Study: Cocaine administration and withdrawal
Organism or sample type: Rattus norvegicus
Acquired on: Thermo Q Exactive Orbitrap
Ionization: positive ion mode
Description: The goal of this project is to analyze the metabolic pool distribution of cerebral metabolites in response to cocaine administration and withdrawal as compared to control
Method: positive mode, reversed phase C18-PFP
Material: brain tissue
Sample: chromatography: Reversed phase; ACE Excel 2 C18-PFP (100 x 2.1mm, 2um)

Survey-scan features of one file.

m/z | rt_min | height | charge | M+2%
759.4 | 5.69 | 2.6e4 | - | -
681.4 | 5.69 | 2.5e4 | - | -
304.2 | 5.69 | 2.3e4 | - | -
806.4 | 5.69 | 2.2e4 | - | -
675.6 | 5.69 | 2.2e4 | - | -
845.5 | 5.70 | 7.9e4 | - | -
331.2 | 5.70 | 4.5e4 | - | -
640.0 | 5.70 | 4.3e4 | - | -
366.3 | 5.70 | 3.7e4 | - | -
613.3 | 5.70 | 3.5e4 | - | -
944.5 | 5.70 | 3.4e4 | - | -
819.4 | 5.70 | 3.0e4 | - | -
754.2 | 5.70 | 3.0e4 | - | -
281.2 | 5.70 | 3.0e4 | - | -
758.4 | 5.70 | 2.8e4 | - | -
593.3 | 5.70 | 2.7e4 | - | -
365.3 | 5.70 | 2.6e4 | - | -
555.4 | 5.70 | 2.6e4 | - | -
575.8 | 5.70 | 2.5e4 | - | -
578.2 | 5.70 | 2.5e4 | - | -
220.1 | 5.70 | 2.5e4 | - | -
731.4 | 5.70 | 2.4e4 | - | -
584.3 | 5.70 | 2.4e4 | - | -
463.4 | 5.70 | 2.4e4 | - | -
936.4 | 5.70 | 2.4e4 | - | -
585.3 | 5.70 | 2.4e4 | - | -
598.8 | 5.70 | 2.2e4 | - | -
479.5 | 5.70 | 2.2e4 | - | -
902.6 | 5.70 | 2.2e4 | - | -
368.6 | 5.70 | 2.2e4 | - | -
561.7 | 5.70 | 2.2e4 | - | -
591.1 | 5.71 | 3.2e4 | - | -
306.3 | 5.71 | 2.2e4 | - | -
894.5 | 5.71 | 3.1e4 | - | -
388.3 | 5.71 | 2.9e4 | - | -
387.3 | 5.71 | 2.8e4 | - | -
307.4 | 5.71 | 2.4e4 | - | -
721.2 | 5.72 | 8.4e4 | 1 | 24
504.9 | 5.72 | 3.7e4 | - | -
391.2 | 5.72 | 2.8e4 | - | -
909.6 | 5.72 | 2.4e4 | - | -
383.4 | 5.73 | 2.6e4 | - | -
639.7 | 5.73 | 3.9e4 | - | -
274.2 | 5.73 | 2.3e4 | - | -
308.3 | 5.74 | 4.3e4 | - | -
679.7 | 5.74 | 2.3e4 | - | -
300.2 | 5.75 | 9.5e4 | 1 | 15
315.1 | 5.75 | 5.9e4 | - | -
363.3 | 5.75 | 3.8e4 | - | -
324.2 | 5.75 | 3.7e4 | - | -
581.3 | 5.75 | 2.5e4 | - | -
334.2 | 5.75 | 2.5e4 | - | -
932.5 | 5.75 | 2.4e4 | - | -
445.3 | 5.75 | 2.2e4 | - | -
329.4 | 5.76 | 3.2e4 | - | -
193.1 | 5.76 | 3.1e4 | - | -
282.2 | 5.76 | 2.5e4 | - | -
164.3 | 5.76 | 2.5e4 | - | -
145.2 | 5.77 | 7.5e4 | - | -
288.7 | 5.77 | 4.8e4 | - | -
234.1 | 5.77 | 3.6e4 | - | -
129.2 | 5.77 | 3.1e4 | - | -
204.2 | 5.77 | 2.8e4 | - | -
521.6 | 5.77 | 2.6e4 | - | -
332.1 | 5.77 | 5.1e4 | 1 | -
191.2 | 5.77 | 4.8e4 | - | -
187.1 | 5.77 | 3.7e4 | - | -
197.0 | 5.77 | 3.6e4 | - | -
196.0 | 5.77 | 3.5e4 | - | -
239.2 | 5.77 | 3.4e4 | - | -
888.8 | 5.77 | 3.1e4 | - | -
314.3 | 5.77 | 2.8e4 | - | -
268.7 | 5.77 | 2.7e4 | - | -
173.2 | 5.77 | 2.6e4 | - | -
85.2 | 5.77 | 2.4e4 | - | -
162.1 | 5.77 | 2.3e4 | - | -
462.3 | 5.77 | 2.3e4 | - | -
150.2 | 5.77 | 2.1e4 | - | -
274.5 | 5.78 | 2.9e4 | - | -
628.1 | 5.79 | 2.3e4 | - | -
689.2 | 5.80 | 6.0e4 | - | -
582.3 | 5.80 | 5.6e4 | 1 | -
637.6 | 5.80 | 4.4e4 | - | -
374.1 | 5.80 | 3.8e4 | - | -
909.3 | 5.80 | 3.5e4 | 1 | -
466.6 | 5.80 | 3.2e4 | - | -
645.6 | 5.80 | 2.9e4 | - | -
683.2 | 5.80 | 2.7e4 | - | -
653.8 | 5.80 | 2.6e4 | - | -
869.7 | 5.80 | 2.5e4 | - | -
660.3 | 5.81 | 7.7e4 | - | -
634.4 | 5.81 | 5.5e4 | - | -
671.6 | 5.81 | 4.6e4 | - | -
408.3 | 5.81 | 4.0e4 | - | -
598.4 | 5.81 | 4.0e4 | - | -
405.6 | 5.81 | 3.5e4 | - | -
881.7 | 5.81 | 3.5e4 | - | -
905.6 | 5.81 | 3.3e4 | 1 | -
379.3 | 5.81 | 3.2e4 | - | -
807.3 | 5.81 | 3.0e4 | - | -
589.5 | 5.81 | 2.7e4 | - | -
452.3 | 5.81 | 2.7e4 | - | -
601.2 | 5.81 | 2.4e4 | - | -
823.8 | 5.81 | 2.3e4 | - | -
890.4 | 5.81 | 2.1e4 | - | -
846.5 | 5.81 | 3.6e4 | - | -
905.9 | 5.81 | 3.4e4 | 1 | -
883.4 | 5.81 | 2.7e4 | - | -
416.8 | 5.82 | 8.2e4 | - | -
661.3 | 5.82 | 5.4e4 | - | -
659.6 | 5.82 | 4.1e4 | - | -
870.5 | 5.82 | 4.0e4 | - | -
592.4 | 5.82 | 3.8e4 | - | -
284.4 | 5.82 | 3.3e4 | - | -
631.6 | 5.82 | 3.0e4 | - | -
887.6 | 5.82 | 3.0e4 | - | -
409.4 | 5.82 | 2.8e4 | - | -
768.4 | 5.82 | 2.8e4 | - | -
793.4 | 5.82 | 2.8e4 | - | -
903.4 | 5.82 | 2.8e4 | - | -
746.5 | 5.82 | 2.6e4 | - | -
449.5 | 5.82 | 2.6e4 | - | -
350.3 | 5.82 | 2.6e4 | - | -
896.5 | 5.82 | 2.5e4 | - | -
920.4 | 5.82 | 2.4e4 | - | -
792.4 | 5.82 | 2.3e4 | - | -
673.6 | 5.82 | 2.2e4 | - | -
701.5 | 5.82 | 2.2e4 | - | -
419.3 | 5.82 | 2.1e4 | - | -
690.1 | 5.83 | 8.0e4 | - | -
595.3 | 5.83 | 6.9e4 | - | -
815.8 | 5.83 | 5.5e4 | 1 | -
613.5 | 5.83 | 4.4e4 | - | -
614.5 | 5.83 | 3.6e4 | - | -
882.9 | 5.83 | 3.5e4 | - | -
397.3 | 5.83 | 3.3e4 | - | -
663.6 | 5.83 | 2.9e4 | - | -
886.4 | 5.83 | 2.6e4 | - | -
713.5 | 5.83 | 2.5e4 | - | -
597.4 | 5.83 | 2.4e4 | - | -
694.6 | 5.83 | 2.4e4 | - | -
587.4 | 5.83 | 2.2e4 | - | -
635.3 | 5.83 | 2.2e4 | - | -
642.1 | 5.83 | 8.3e4 | 1 | 29
373.0 | 5.83 | 6.8e4 | - | -
612.2 | 5.83 | 6.4e4 | - | -
640.3 | 5.83 | 6.3e4 | - | -
703.4 | 5.83 | 5.2e4 | - | -
618.7 | 5.83 | 4.9e4 | - | -
903.8 | 5.83 | 4.7e4 | - | -
368.7 | 5.83 | 4.4e4 | - | -
283.2 | 5.83 | 4.4e4 | - | -
849.6 | 5.83 | 4.0e4 | 1 | -
907.8 | 5.83 | 3.9e4 | - | -
136.2 | 5.83 | 2.8e4 | - | -
885.3 | 5.83 | 2.7e4 | - | -
744.7 | 5.83 | 2.6e4 | - | -
784.5 | 5.83 | 2.6e4 | - | -
664.4 | 5.83 | 2.5e4 | - | -
794.1 | 5.83 | 2.5e4 | - | -
648.5 | 5.83 | 2.5e4 | - | -
735.5 | 5.83 | 2.4e4 | - | -
654.4 | 5.83 | 2.4e4 | - | -
879.7 | 5.83 | 2.3e4 | - | -
912.5 | 5.83 | 2.3e4 | - | -
734.6 | 5.83 | 2.3e4 | - | -
653.5 | 5.83 | 2.3e4 | - | -
969.1 | 5.83 | 2.2e4 | - | -
401.3 | 5.83 | 2.1e4 | - | -
603.3 | 5.84 | 5.2e4 | - | -
904.1 | 5.84 | 5.0e4 | 1 | -
742.3 | 5.84 | 4.6e4 | 1 | -
843.8 | 5.84 | 3.3e4 | - | -
492.3 | 5.84 | 3.2e4 | - | -
647.6 | 5.84 | 3.0e4 | - | -
888.4 | 5.84 | 3.0e4 | - | -
217.1 | 5.84 | 2.7e4 | - | -
327.2 | 5.84 | 2.7e4 | - | -
649.5 | 5.84 | 2.6e4 | - | -
807.6 | 5.84 | 2.5e4 | - | -
887.3 | 5.84 | 2.5e4 | - | -
487.2 | 5.84 | 2.3e4 | - | -
730.5 | 5.84 | 2.2e4 | - | -
525.4 | 5.84 | 2.2e4 | - | -
665.6 | 5.85 | 6.0e4 | - | -
623.3 | 5.85 | 5.2e4 | - | -
697.9 | 5.85 | 5.1e4 | - | -
593.4 | 5.85 | 5.0e4 | - | -
591.4 | 5.85 | 4.5e4 | - | -
620.5 | 5.85 | 4.2e4 | - | -
401.0 | 5.85 | 4.1e4 | - | -
619.5 | 5.85 | 3.9e4 | - | -
696.6 | 5.85 | 3.8e4 | - | -
367.3 | 5.85 | 3.7e4 | - | -
624.3 | 5.85 | 3.5e4 | - | -
617.5 | 5.85 | 3.3e4 | - | -
884.8 | 5.85 | 3.1e4 | 1 | -
728.2 | 5.85 | 3.1e4 | - | -
723.5 | 5.85 | 2.9e4 | - | -
625.4 | 5.85 | 2.8e4 | - | -
506.5 | 5.85 | 2.7e4 | - | -
479.6 | 5.85 | 2.6e4 | - | -
729.2 | 5.85 | 2.5e4 | - | -
400.3 | 5.85 | 2.4e4 | - | -
575.3 | 5.85 | 2.3e4 | - | -
758.0 | 5.85 | 2.2e4 | - | -
504.5 | 5.85 | 2.2e4 | - | -
393.4 | 5.86 | 9.2e4 | 1 | -
372.1 | 5.86 | 4.8e4 | - | -
682.2 | 5.86 | 4.5e4 | - | -
693.4 | 5.86 | 3.8e4 | - | -
698.5 | 5.86 | 3.5e4 | - | -
368.4 | 5.86 | 3.5e4 | - | -
782.6 | 5.86 | 3.0e4 | - | -
904.7 | 5.86 | 3.0e4 | - | -
785.5 | 5.86 | 3.0e4 | - | -
685.4 | 5.86 | 2.9e4 | - | -
478.5 | 5.86 | 2.8e4 | - | -
974.6 | 5.86 | 2.7e4 | - | -
770.5 | 5.86 | 2.7e4 | - | -
747.5 | 5.86 | 2.6e4 | - | -
933.5 | 5.86 | 2.3e4 | - | -
797.6 | 5.86 | 2.3e4 | - | -
626.4 | 5.86 | 2.2e4 | - | -
864.3 | 5.86 | 2.2e4 | - | -
691.2 | 5.86 | 4.4e4 | 1 | -
733.7 | 5.86 | 3.9e4 | - | -
972.6 | 5.86 | 3.5e4 | 1 | -
192.2 | 5.86 | 3.3e4 | - | -
695.6 | 5.86 | 3.3e4 | - | -
894.5 | 5.86 | 3.3e4 | 1 | -
491.9 | 5.86 | 3.2e4 | - | -
881.1 | 5.86 | 3.0e4 | - | -
493.2 | 5.86 | 3.0e4 | - | -
971.7 | 5.86 | 2.9e4 | - | -
430.0 | 5.86 | 2.7e4 | - | -
994.2 | 5.86 | 2.7e4 | - | -
387.1 | 5.86 | 2.7e4 | - | -
752.5 | 5.86 | 2.6e4 | - | -
686.3 | 5.86 | 2.6e4 | - | -
731.4 | 5.86 | 2.5e4 | - | -
751.5 | 5.86 | 2.4e4 | - | -
443.3 | 5.86 | 2.2e4 | - | -
941.2 | 5.86 | 2.1e4 | - | -
387.5 | 5.87 | 5.3e4 | - | -
104.3 | 5.89 | 4.3e4 | - | -
95.6 | 5.89 | 2.5e4 | - | -
164.3 | 5.90 | 2.5e4 | - | -
451.0 | 5.91 | 2.3e4 | - | -
774.8 | 5.92 | 3.1e4 | - | -
882.4 | 5.92 | 4.5e4 | 1 | -
798.8 | 5.92 | 3.3e4 | - | -
593.6 | 5.92 | 2.8e4 | - | -
433.2 | 5.92 | 2.6e4 | - | -
438.3 | 5.93 | 5.2e4 | - | -
423.3 | 5.93 | 2.8e4 | - | -
796.4 | 5.93 | 2.5e4 | - | -
185.1 | 5.94 | 9.7e4 | - | -
439.8 | 5.94 | 8.1e4 | - | -
153.2 | 5.94 | 7.0e4 | - | -
875.6 | 5.94 | 4.9e4 | - | -
825.4 | 5.94 | 4.3e4 | - | -
422.2 | 5.94 | 4.1e4 | - | -
408.5 | 5.94 | 4.0e4 | - | -
468.1 | 5.94 | 3.7e4 | - | -
681.2 | 5.94 | 3.6e4 | - | -
937.9 | 5.94 | 3.0e4 | - | -
947.8 | 5.94 | 2.9e4 | - | -
662.7 | 5.94 | 2.6e4 | - | -
598.8 | 5.94 | 2.4e4 | - | -
914.3 | 5.94 | 2.4e4 | - | -
852.6 | 5.94 | 2.3e4 | - | -
851.3 | 5.94 | 2.2e4 | - | -
605.7 | 5.94 | 2.2e4 | - | -
753.6 | 5.94 | 2.2e4 | - | -
819.4 | 5.95 | 9.3e4 | 1 | -
799.9 | 5.95 | 6.4e4 | 1 | -
459.2 | 5.95 | 6.2e4 | - | -
611.6 | 5.95 | 6.1e4 | - | -
891.2 | 5.95 | 5.1e4 | 1 | -
440.9 | 5.95 | 4.3e4 | - | -
510.9 | 5.95 | 4.1e4 | - | -
873.3 | 5.95 | 3.8e4 | - | -
816.9 | 5.95 | 3.7e4 | - | -
918.5 | 5.95 | 2.9e4 | - | -
880.2 | 5.95 | 2.7e4 | - | -
865.8 | 5.95 | 2.4e4 | 1 | -
907.3 | 5.95 | 2.2e4 | - | -
622.6 | 5.95 | 8.2e4 | 1 | -
728.2 | 5.95 | 7.4e4 | 1 | -
416.7 | 5.95 | 7.1e4 | - | -
497.2 | 5.95 | 5.9e4 | 1 | -
530.5 | 5.95 | 5.5e4 | - | -
828.2 | 5.95 | 5.1e4 | 1 | -
529.6 | 5.95 | 5.0e4 | - | -
888.1 | 5.95 | 4.9e4 | - | -
893.1 | 5.95 | 4.5e4 | 1 | -
634.9 | 5.95 | 3.6e4 | - | -
484.0 | 5.95 | 3.4e4 | - | -
908.0 | 5.95 | 2.6e4 | - | -
632.8 | 5.95 | 2.6e4 | - | -
995.5 | 5.95 | 2.6e4 | - | -
853.7 | 5.95 | 2.5e4 | - | -
702.6 | 5.95 | 2.5e4 | - | -
479.3 | 5.95 | 2.4e4 | - | -
946.0 | 5.95 | 2.4e4 | - | -
673.3 | 5.95 | 2.3e4 | - | -
440.2 | 5.96 | 8.1e4 | - | -
496.2 | 5.96 | 7.9e4 | - | -
528.0 | 5.96 | 7.2e4 | - | -
494.5 | 5.96 | 4.6e4 | - | -
624.6 | 5.96 | 4.6e4 | - | -
618.7 | 5.96 | 4.3e4 | - | -
794.7 | 5.96 | 3.1e4 | 1 | -
422.5 | 5.96 | 2.8e4 | - | -
674.5 | 5.96 | 2.6e4 | - | -
526.1 | 5.96 | 2.5e4 | - | -
528.5 | 5.97 | 8.1e4 | - | -
426.1 | 5.97 | 6.8e4 | - | -
624.2 | 5.97 | 6.3e4 | - | -
625.2 | 5.97 | 4.3e4 | 1 | -
419.5 | 5.97 | 2.8e4 | - | -
409.0 | 5.97 | 6.0e4 | - | -
593.3 | 5.97 | 3.8e4 | - | -
427.1 | 5.97 | 3.8e4 | - | -
509.0 | 5.97 | 3.0e4 | - | -
485.1 | 5.97 | 2.6e4 | - | -
900.6 | 5.97 | 2.6e4 | - | -
898.7 | 5.97 | 2.5e4 | - | -
467.2 | 5.97 | 2.5e4 | - | -
531.7 | 5.97 | 2.2e4 | - | -
503.2 | 5.98 | 9.8e4 | 1 | -
507.2 | 5.98 | 6.0e4 | 1 | -
505.2 | 5.98 | 5.7e4 | - | -
506.3 | 5.98 | 4.2e4 | - | -
592.4 | 5.98 | 2.8e4 | - | -
574.1 | 5.98 | 2.3e4 | - | -
537.2 | 5.98 | 2.2e4 | - | -
766.3 | 5.98 | 2.2e4 | - | -
730.0 | 5.98 | 2.1e4 | - | -
634.3 | 5.99 | 2.3e4 | - | -
149.0 | 5.99 | 2.2e4 | - | -
642.3 | 6.00 | 4.9e4 | - | -
660.3 | 6.00 | 3.6e4 | - | -
930.3 | 6.00 | 2.8e4 | - | -
384.9 | 6.00 | 2.6e4 | - | -
535.6 | 6.00 | 2.5e4 | - | -
320.0 | 6.00 | 4.1e4 | - | -
564.3 | 6.00 | 2.6e4 | - | -
640.5 | 6.00 | 2.3e4 | - | -
477.9 | 6.00 | 2.3e4 | - | -
578.3 | 6.00 | 2.2e4 | - | -
298.9 | 6.01 | 4.3e4 | - | -
312.8 | 6.01 | 4.3e4 | - | -
536.1 | 6.01 | 4.0e4 | - | -
316.7 | 6.01 | 3.7e4 | - | -
552.1 | 6.01 | 3.3e4 | - | -
296.1 | 6.01 | 3.2e4 | - | -
455.6 | 6.01 | 3.0e4 | - | -
295.0 | 6.01 | 2.9e4 | - | -
324.9 | 6.01 | 2.7e4 | - | -
565.5 | 6.01 | 2.5e4 | - | -
645.5 | 6.01 | 2.5e4 | - | -
765.7 | 6.01 | 2.4e4 | - | -
252.3 | 6.01 | 2.2e4 | - | -
334.7 | 6.02 | 8.6e4 | 1 | 27
274.1 | 6.02 | 6.7e4 | - | -
256.2 | 6.02 | 5.9e4 | - | -
287.4 | 6.02 | 5.5e4 | - | -
313.2 | 6.02 | 4.8e4 | - | -
286.3 | 6.02 | 4.4e4 | - | -
687.4 | 6.02 | 4.3e4 | - | -
302.8 | 6.02 | 3.8e4 | - | -
356.7 | 6.02 | 3.7e4 | - | -
391.0 | 6.02 | 3.6e4 | - | -
227.1 | 6.02 | 3.6e4 | - | -
315.9 | 6.02 | 2.9e4 | - | -
305.7 | 6.02 | 2.7e4 | - | -
580.4 | 6.02 | 2.4e4 | - | -
427.8 | 6.02 | 2.4e4 | - | -
548.3 | 6.02 | 2.3e4 | - | -
314.8 | 6.02 | 6.4e4 | - | -
273.0 | 6.02 | 5.4e4 | - | -
534.2 | 6.02 | 4.0e4 | - | -
192.9 | 6.02 | 3.7e4 | - | -
210.9 | 6.02 | 3.6e4 | - | -
354.6 | 6.02 | 3.6e4 | - | -
538.3 | 6.02 | 3.5e4 | - | -
260.2 | 6.02 | 3.3e4 | - | -
191.1 | 6.02 | 3.2e4 | - | -
311.3 | 6.02 | 3.1e4 | - | -
531.4 | 6.02 | 3.1e4 | - | -
231.0 | 6.02 | 2.8e4 | - | -
306.9 | 6.02 | 2.6e4 | - | -
549.8 | 6.02 | 2.5e4 | - | -
579.4 | 6.02 | 2.4e4 | - | -
269.9 | 6.02 | 2.4e4 | - | -
421.4 | 6.02 | 2.3e4 | - | -
560.0 | 6.02 | 2.2e4 | - | -
314.0 | 6.03 | 9.6e4 | - | -
